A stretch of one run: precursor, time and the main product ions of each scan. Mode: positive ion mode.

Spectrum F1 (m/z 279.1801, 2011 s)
# m/e int
279.1805 29
261.1695 10
252.0686 11
226.0985 10
225.0973 100
209.1024 26
208.0877 5
207.0867 55
186.1108 13
185.1073 21
172.0138 5
171.0139 75
170.0839 6
155.0189 14
153.0034 63
149.0234 6
137.0085 19
121.0135 5

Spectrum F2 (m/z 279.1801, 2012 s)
# m/e int
279.1805 32
261.1694 12
252.0690 14
226.0982 11
225.0972 100
209.1024 29
208.0878 6
207.0867 55
186.1108 18
185.1073 28
172.0135 5
171.0139 80
170.0833 7
155.0190 16
153.0034 65
149.0233 7
137.0085 20
121.0137 5

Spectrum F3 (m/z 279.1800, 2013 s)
# m/e int
279.1805 35
261.1701 9
252.0688 16
226.0981 11
225.0972 100
209.1024 31
208.0883 6
207.0867 54
186.1108 19
185.1073 29
172.0134 5
171.0139 76
170.0840 8
155.0190 15
153.0034 64
149.0235 7
137.0084 19
121.0135 5

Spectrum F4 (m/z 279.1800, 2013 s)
# m/e int
279.1804 29
261.1698 11
252.0686 18
226.0979 9
225.0971 100
209.1023 27
207.0865 54
191.0913 5
186.1107 20
185.1073 35
172.0127 5
171.0878 5
171.0139 79
170.0835 8
155.0188 13
153.0033 65
149.0231 8
137.0085 21

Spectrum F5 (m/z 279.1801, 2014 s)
# m/e int
279.1805 33
261.1695 9
252.0688 15
226.0982 11
225.0972 100
209.1024 26
207.0866 54
191.0913 5
187.1140 5
186.1109 19
185.1072 35
172.0137 6
171.0139 81
170.0841 9
155.0189 16
153.0034 65
149.0235 8
137.0084 21

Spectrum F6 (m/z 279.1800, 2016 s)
# m/e int
279.1805 30
261.1693 11
252.0686 15
226.0984 10
225.0972 100
209.1023 25
208.0881 5
207.0866 54
191.0918 5
186.1108 20
185.1073 29
172.0136 5
171.0139 82
170.0836 8
155.0190 15
153.0034 64
149.0234 11
137.0085 20

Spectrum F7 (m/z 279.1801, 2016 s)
# m/e int
279.1805 31
261.1693 11
252.0688 15
226.0976 11
225.0972 100
209.1022 22
208.0880 6
207.0866 54
186.1108 21
185.1072 33
172.0135 5
171.0878 5
171.0139 79
170.0837 8
155.0189 12
153.0033 57
149.0234 10
137.0085 19

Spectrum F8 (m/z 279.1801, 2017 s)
# m/e int
279.1804 33
261.1699 12
252.0687 28
226.0985 11
225.0972 100
209.1022 25
208.0879 6
207.0866 53
187.1141 10
186.1107 33
185.1073 59
171.0872 8
171.0139 83
170.0836 15
155.0190 13
153.0034 61
149.0232 11
137.0084 19

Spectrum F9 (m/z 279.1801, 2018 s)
# m/e int
279.1805 31
261.1699 9
252.0687 19
226.0980 10
225.0972 100
209.1023 22
208.0884 5
207.0866 52
187.1143 6
186.1107 26
185.1073 36
171.0872 6
171.0139 76
170.0837 11
155.0191 15
153.0033 57
149.0233 11
137.0085 19

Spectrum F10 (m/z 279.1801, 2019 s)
# m/e int
279.1805 26
261.1698 10
252.0685 18
226.0977 8
225.0972 100
209.1020 23
207.0867 49
191.0922 5
187.1144 6
186.1107 20
185.1073 35
171.0875 8
171.0139 75
170.0837 9
155.0189 12
153.0033 59
149.0234 11
137.0085 17

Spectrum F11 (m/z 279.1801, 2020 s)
# m/e int
279.1805 30
261.1699 11
252.0686 18
226.0983 8
225.0972 100
209.1025 27
207.0867 50
187.1145 5
186.1108 22
185.1073 35
171.0870 5
171.0139 81
170.0836 8
155.0190 14
153.0034 59
149.0234 11
137.0085 18
121.0137 5

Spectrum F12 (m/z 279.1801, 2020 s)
# m/e int
279.1806 32
261.1699 11
252.0685 23
226.0979 10
225.0972 100
209.1022 24
207.0865 54
187.1141 7
186.1108 25
185.1073 46
172.0137 5
171.0868 7
171.0139 83
170.0836 13
155.0189 14
153.0033 62
149.0233 12
137.0084 19

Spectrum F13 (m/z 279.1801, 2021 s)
# m/e int
279.1804 29
261.1694 12
252.0690 17
226.0986 10
225.0972 100
209.1022 24
208.0879 5
207.0867 45
187.1141 7
186.1108 23
185.1073 41
172.0134 5
171.0139 71
170.0833 10
155.0189 13
153.0034 45
149.0233 11
137.0085 14

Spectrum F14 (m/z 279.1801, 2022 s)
# m/e int
279.1804 32
261.1696 10
252.0688 19
226.0984 9
225.0972 100
209.1022 25
207.0866 49
187.1142 6
186.1108 24
185.1073 42
172.0139 5
171.0873 7
171.0139 83
170.0833 10
155.0190 13
153.0033 58
149.0233 12
137.0084 15

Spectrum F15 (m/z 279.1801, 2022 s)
# m/e int
279.1804 29
261.1700 9
252.0686 21
226.0978 10
225.0972 100
209.1023 22
207.0866 48
187.1145 7
186.1107 26
185.1073 42
172.0137 6
171.0869 7
171.0139 87
170.0836 13
155.0190 13
153.0033 55
149.0233 12
137.0085 15

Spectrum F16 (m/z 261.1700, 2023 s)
# m/e int
236.0739 3
225.0971 15
209.1024 3
207.0868 7
204.0815 3
203.0942 5
203.0762 15
188.0531 6
174.0913 3
172.0137 5
171.1042 8
171.0139 100
155.0190 20
154.0030 3
153.0033 50
137.0084 14
121.0137 2

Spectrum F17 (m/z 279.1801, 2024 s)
# m/e int
279.1805 32
261.1696 10
252.0689 22
226.0986 11
225.0972 100
209.1021 24
207.0867 51
187.1141 7
186.1108 26
185.1074 47
172.0133 7
171.0870 7
171.0139 83
170.0835 12
155.0190 15
153.0033 55
149.0233 12
137.0084 16

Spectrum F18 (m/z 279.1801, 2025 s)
# m/e int
279.1803 30
261.1694 10
252.0685 30
226.0982 11
225.0971 100
209.1022 26
207.0866 55
187.1142 9
186.1108 36
185.1072 58
171.0870 9
171.0138 85
170.0835 15
169.0751 6
155.0190 16
153.0033 67
149.0232 13
137.0084 23

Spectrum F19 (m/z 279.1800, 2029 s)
# m/e int
279.1804 33
261.1699 9
252.0686 36
226.0980 10
225.0971 100
209.1022 26
207.0865 47
187.1142 12
186.1107 47
185.1073 67
171.0875 11
171.0138 87
170.0835 18
169.0753 7
155.0190 15
153.0033 54
149.0233 18
137.0085 14

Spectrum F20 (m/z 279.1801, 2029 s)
# m/e int
279.1805 32
261.1694 11
252.0685 33
226.0981 9
225.0972 100
209.1023 22
207.0866 47
187.1144 10
186.1108 45
185.1073 76
171.0869 11
171.0139 90
170.0834 18
169.0750 7
155.0187 14
153.0034 56
149.0234 19
137.0086 12

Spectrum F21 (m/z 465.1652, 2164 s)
# m/e int
269.0484 6
268.0458 100
253.0225 7
236.0734 4
235.0661 3
230.1003 2
216.0840 9
204.0976 3
203.0939 23
198.1277 6
186.1149 3
175.0985 3
174.0912 10
172.1075 5
171.1041 38
170.0963 3
160.0756 5
132.0807 3

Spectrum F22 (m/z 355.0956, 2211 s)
# m/e int
156.1383 34
100.0760 12
57.0706 100

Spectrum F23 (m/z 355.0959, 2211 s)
# m/e int
156.1383 34
100.0761 12
58.0740 2
57.0706 100

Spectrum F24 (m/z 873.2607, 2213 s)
# m/e int
438.1388 2
437.1349 16
235.0661 15
219.0711 6
204.0794 5
203.0763 100
202.0684 46
188.0530 6
171.1041 8

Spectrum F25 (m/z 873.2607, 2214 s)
# m/e int
437.1367 15
235.0662 15
219.0714 6
204.0791 6
203.0763 100
202.0685 46
188.0531 6
171.1045 9

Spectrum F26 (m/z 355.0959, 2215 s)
# m/e int
156.1383 30
100.0761 12
58.0738 2
57.0706 100

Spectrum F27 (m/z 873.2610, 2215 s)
# m/e int
437.1352 15
235.0660 14
219.0711 6
204.0796 5
203.0763 100
202.0685 44
188.0528 6
174.0911 2
171.1042 9

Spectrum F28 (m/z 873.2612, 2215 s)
# m/e int
437.1351 12
235.0659 15
219.0713 5
204.0793 5
203.0763 100
202.0685 42
188.0530 7
171.1042 10

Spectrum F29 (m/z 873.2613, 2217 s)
# m/e int
438.1394 3
437.1348 15
235.0659 14
219.0715 6
204.0800 5
203.0764 100
202.0685 46
188.0521 5
171.1041 7

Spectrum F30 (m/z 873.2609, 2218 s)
# m/e int
437.1353 16
235.0661 14
219.0711 6
204.0796 5
203.0764 100
202.0685 48
188.0526 6
171.1042 10

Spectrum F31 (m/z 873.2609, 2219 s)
# m/e int
437.1349 17
235.0661 16
219.0713 5
204.0790 4
203.0763 100
202.0685 45
188.0529 6
171.1041 9

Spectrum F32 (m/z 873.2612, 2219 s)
# m/e int
438.1368 2
437.1353 17
235.0660 15
219.0713 6
204.0795 5
203.0763 100
202.0684 48
188.0529 6
171.1042 10

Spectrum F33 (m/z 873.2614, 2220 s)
# m/e int
437.1352 16
235.0659 13
219.0711 5
204.0794 6
203.0763 100
202.0684 45
188.0528 6
171.1041 9

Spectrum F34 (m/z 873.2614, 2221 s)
# m/e int
437.1356 18
235.0658 14
219.0710 6
204.0791 4
203.0762 100
202.0684 48
188.0524 5
171.1039 9

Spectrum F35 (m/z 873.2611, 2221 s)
# m/e int
437.1357 15
235.0661 16
219.0713 6
204.0797 5
203.0763 100
202.0684 45
188.0529 6
171.1041 8

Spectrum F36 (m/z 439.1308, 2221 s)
# m/e int
439.1323 4
237.0617 3
236.0694 7
235.0660 11
220.0740 2
219.0701 3
205.0709 27
204.0798 61
203.0759 100
202.0684 29
189.0561 5
188.0527 10
172.1077 9
171.1042 12

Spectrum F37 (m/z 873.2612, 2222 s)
# m/e int
437.1353 15
235.0660 16
219.0711 6
204.0797 5
203.0763 100
202.0685 45
188.0528 7
174.0914 2
171.1041 11

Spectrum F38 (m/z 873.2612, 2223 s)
# m/e int
437.1352 17
235.0660 14
219.0710 5
204.0792 5
203.0763 100
202.0685 48
188.0527 6
171.1041 9

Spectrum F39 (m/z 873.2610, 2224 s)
# m/e int
437.1352 14
235.0660 14
219.0708 6
204.0793 5
203.0763 100
202.0685 49
188.0529 6
171.1041 9

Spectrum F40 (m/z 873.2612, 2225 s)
# m/e int
437.1350 15
235.0661 15
219.0712 5
204.0793 5
203.0763 100
202.0685 44
188.0529 7
171.1041 10

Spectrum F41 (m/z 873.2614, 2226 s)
# m/e int
438.1395 2
437.1350 16
235.0659 16
219.0709 6
204.0798 5
203.0763 100
202.0684 48
188.0528 6
171.1041 7

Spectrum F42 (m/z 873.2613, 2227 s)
# m/e int
437.1352 13
235.0661 14
219.0713 6
204.0794 6
203.0763 100
202.0685 51
188.0528 7
174.0915 2
171.1042 10

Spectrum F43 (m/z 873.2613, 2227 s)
# m/e int
437.1351 16
235.0660 15
219.0711 6
204.0794 5
203.0763 100
202.0685 47
188.0527 6
171.1042 10

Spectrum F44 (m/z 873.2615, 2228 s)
# m/e int
438.1376 2
437.1350 17
235.0660 14
219.0715 5
204.0793 5
203.0763 100
202.0685 50
188.0530 6
174.0917 3
171.1042 8

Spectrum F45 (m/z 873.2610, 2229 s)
# m/e int
437.1353 16
235.0659 14
219.0710 6
204.0793 4
203.0762 100
202.0684 44
188.0530 7
171.1040 8

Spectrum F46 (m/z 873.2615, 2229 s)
# m/e int
437.1358 12
235.0664 15
219.0709 5
204.0799 4
203.0763 100
202.0684 45
188.0524 6
171.1040 9

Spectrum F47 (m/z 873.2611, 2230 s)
# m/e int
437.1352 15
235.0660 15
219.0710 5
204.0796 5
203.0763 100
202.0685 46
188.0529 6
171.1042 9

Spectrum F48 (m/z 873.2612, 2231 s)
# m/e int
438.1375 3
437.1347 16
235.0657 12
219.0710 6
204.0793 5
203.0763 100
202.0684 47
188.0529 6
171.1042 8

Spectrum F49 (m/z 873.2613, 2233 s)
# m/e int
438.1366 2
437.1349 14
235.0660 15
219.0710 6
204.0793 6
203.0763 100
202.0684 47
188.0527 7
174.0916 2
171.1041 10

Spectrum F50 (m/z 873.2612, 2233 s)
# m/e int
438.1386 2
437.1352 15
235.0660 14
219.0710 5
204.0790 5
203.0763 100
202.0685 47
188.0528 6
171.1041 9

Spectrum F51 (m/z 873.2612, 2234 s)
# m/e int
437.1350 16
235.0660 16
219.0712 5
204.0795 5
203.0763 100
202.0685 49
188.0526 6
171.1041 10

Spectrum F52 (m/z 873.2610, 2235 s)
# m/e int
437.1351 15
235.0659 14
219.0711 6
204.0791 5
203.0762 100
202.0684 49
188.0525 6
174.0911 2
171.1041 10

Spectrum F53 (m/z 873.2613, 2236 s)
# m/e int
438.1371 2
437.1352 18
235.0660 15
219.0712 6
204.0793 6
203.0763 100
202.0685 51
188.0526 6
171.1041 9

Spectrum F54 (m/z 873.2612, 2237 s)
# m/e int
437.1353 13
235.0660 13
219.0712 6
204.0795 4
203.0763 100
202.0684 46
188.0527 6
171.1041 9

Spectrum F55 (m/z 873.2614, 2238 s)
# m/e int
437.1352 16
235.0659 14
219.0713 5
204.0795 6
203.0763 100
202.0684 46
188.0527 7
171.1042 9

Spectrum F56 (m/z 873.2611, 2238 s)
# m/e int
437.1350 16
235.0660 13
219.0715 7
204.0793 5
203.0763 100
202.0684 48
188.0525 6
171.1041 9

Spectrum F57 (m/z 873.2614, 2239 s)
# m/e int
437.1342 9
235.0662 13
219.0705 4
204.0790 5
203.0763 100
202.0685 44
188.0531 7
171.1040 9

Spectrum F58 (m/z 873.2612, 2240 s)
# m/e int
437.1352 16
235.0661 15
219.0712 6
204.0795 6
203.0763 100
202.0685 47
188.0530 7
171.1041 10

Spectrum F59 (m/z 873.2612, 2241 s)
# m/e int
438.1386 2
437.1352 16
235.0660 14
219.0710 5
204.0790 5
203.0763 100
202.0684 47
188.0527 6
171.1041 10

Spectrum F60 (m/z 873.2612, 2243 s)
# m/e int
437.1361 16
235.0662 15
219.0709 5
204.0793 5
203.0764 100
202.0684 52
188.0525 6
171.1041 9

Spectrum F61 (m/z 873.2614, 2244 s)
# m/e int
437.1353 14
235.0660 14
219.0711 6
204.0794 5
203.0764 100
202.0685 46
188.0529 6
174.0914 2
171.1043 9

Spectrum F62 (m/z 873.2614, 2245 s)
# m/e int
437.1343 8
235.0657 11
219.0706 5
204.0795 6
203.0762 100
202.0685 36
188.0530 9
171.1041 11

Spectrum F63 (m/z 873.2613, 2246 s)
# m/e int
438.1400 2
437.1352 17
235.0660 16
219.0712 6
204.0793 5
203.0763 100
202.0684 48
188.0526 6
171.1040 10

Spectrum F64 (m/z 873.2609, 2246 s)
# m/e int
437.1350 14
235.0659 14
219.0713 6
204.0793 5
203.0763 100
202.0685 47
188.0526 6
171.1042 10

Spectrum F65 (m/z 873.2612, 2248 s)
# m/e int
438.1366 2
437.1351 19
235.0660 15
219.0713 6
204.0798 5
203.0763 100
202.0685 47
188.0529 6
171.1041 9

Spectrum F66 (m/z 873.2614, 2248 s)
# m/e int
437.1358 17
235.0662 14
219.0708 5
204.0791 6
203.0764 100
202.0685 49
188.0530 5
171.1045 11

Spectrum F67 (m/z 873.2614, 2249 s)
# m/e int
437.1350 12
235.0660 13
219.0712 5
204.0793 7
203.0763 100
202.0685 44
188.0525 7
171.1040 10

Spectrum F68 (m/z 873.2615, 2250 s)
# m/e int
437.1350 18
235.0660 15
219.0712 6
204.0794 5
203.0763 100
202.0685 46
188.0530 6
171.1042 8

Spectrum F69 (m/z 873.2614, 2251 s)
# m/e int
438.1385 3
437.1350 20
235.0659 15
219.0712 6
204.0794 5
203.0763 100
202.0684 48
188.0529 5
171.1042 8

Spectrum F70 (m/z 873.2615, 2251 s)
# m/e int
437.1349 15
235.0661 13
219.0711 7
204.0792 5
203.0763 100
202.0684 47
188.0530 6
174.0914 3
171.1041 8

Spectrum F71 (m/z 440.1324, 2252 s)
# m/e int
237.0612 7
236.0689 2
235.0670 8
221.0660 2
206.0750 15
205.0709 75
204.0792 50
204.0638 16
203.0762 100
202.0685 28
190.0483 12
189.0558 7
188.0528 20
174.0916 4
172.1074 8
171.1043 18

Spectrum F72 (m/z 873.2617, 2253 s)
# m/e int
437.1352 17
235.0660 16
219.0712 6
204.0794 5
203.0763 100
202.0685 49
188.0527 6
174.0916 2
171.1041 8

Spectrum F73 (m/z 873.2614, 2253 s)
# m/e int
437.1352 14
235.0660 14
219.0711 6
204.0795 5
203.0763 100
202.0685 45
188.0529 6
174.0913 2
171.1042 10

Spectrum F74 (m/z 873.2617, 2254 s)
# m/e int
438.1367 2
437.1353 16
235.0661 14
219.0712 6
204.0795 6
203.0763 100
202.0685 47
188.0530 5
171.1042 9

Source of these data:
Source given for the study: environmental samples
Run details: method: carbonyl derivatization
Data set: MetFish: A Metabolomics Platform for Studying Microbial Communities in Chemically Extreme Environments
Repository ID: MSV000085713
